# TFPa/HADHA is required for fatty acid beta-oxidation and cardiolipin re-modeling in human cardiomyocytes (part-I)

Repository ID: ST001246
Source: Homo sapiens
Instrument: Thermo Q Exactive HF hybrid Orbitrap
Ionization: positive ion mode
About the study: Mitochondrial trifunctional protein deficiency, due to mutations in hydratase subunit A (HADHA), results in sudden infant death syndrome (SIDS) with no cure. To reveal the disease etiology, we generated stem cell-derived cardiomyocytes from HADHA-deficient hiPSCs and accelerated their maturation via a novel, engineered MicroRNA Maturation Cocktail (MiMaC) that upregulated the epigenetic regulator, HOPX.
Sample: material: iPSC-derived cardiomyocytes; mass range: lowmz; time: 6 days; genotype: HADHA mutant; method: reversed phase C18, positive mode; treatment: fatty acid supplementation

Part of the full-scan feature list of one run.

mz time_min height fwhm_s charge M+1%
865.7607 10.94 3.0e5 6 1 74
987.8260 10.94 2.5e5 3 - -
304.2108 10.94 2.4e5 2 - -
836.7972 10.94 2.4e5 4 - -
325.2204 10.94 2.2e5 10 - -
896.7755 10.94 1.9e5 3 - -
1064.9574 10.94 1.7e5 3 - -
218.0845 10.95 2.1e5 8 - -
166.0975 10.95 2.0e5 12 - -
213.2291 10.96 2.2e5 3 - -
214.9554 10.96 2.1e5 3 - -
910.8230 10.97 3.6e5 6 1 69
369.3516 10.97 3.1e5 5 - -
936.7963 10.97 2.3e5 3 - -
130.1613 10.97 5.7e5 7 - -
213.1909 10.97 3.4e5 19 - -
987.9137 10.97 2.6e5 4 - -
149.0162 10.97 2.5e5 11 - -
301.1945 10.98 2.4e5 6 - -
738.7336 10.99 2.7e5 6 1 65
371.2405 10.99 2.3e5 4 - -
1050.9416 10.99 2.1e5 8 - -
750.5580 10.99 1.9e5 4 - -
317.1148 11.00 4.4e5 9 - -
950.7648 11.00 2.3e5 5 - -
210.0841 11.00 2.2e5 9 - -
206.8939 11.00 2.0e5 5 - -
885.8096 11.00 1.9e5 4 - -
450.3581 11.00 1.8e5 9 - -
915.7774 11.00 1.6e5 6 1 78
382.2859 11.00 1.6e5 3 - -
415.2722 11.00 1.5e5 3 - -
324.2168 11.00 1.2e6 19 - -
216.9227 11.00 5.2e5 9 - -
353.2517 11.00 2.8e5 9 - -
277.9105 11.00 1.6e5 8 - -
339.2362 11.00 1.6e5 5 - -
985.8191 11.01 7.4e5 9 1 66
135.0837 11.01 6.1e5 60 - -
279.1448 11.01 3.8e5 19 - -
